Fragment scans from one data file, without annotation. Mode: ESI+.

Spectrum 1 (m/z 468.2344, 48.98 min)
> (468.2344,100)
> (458.2495,45)
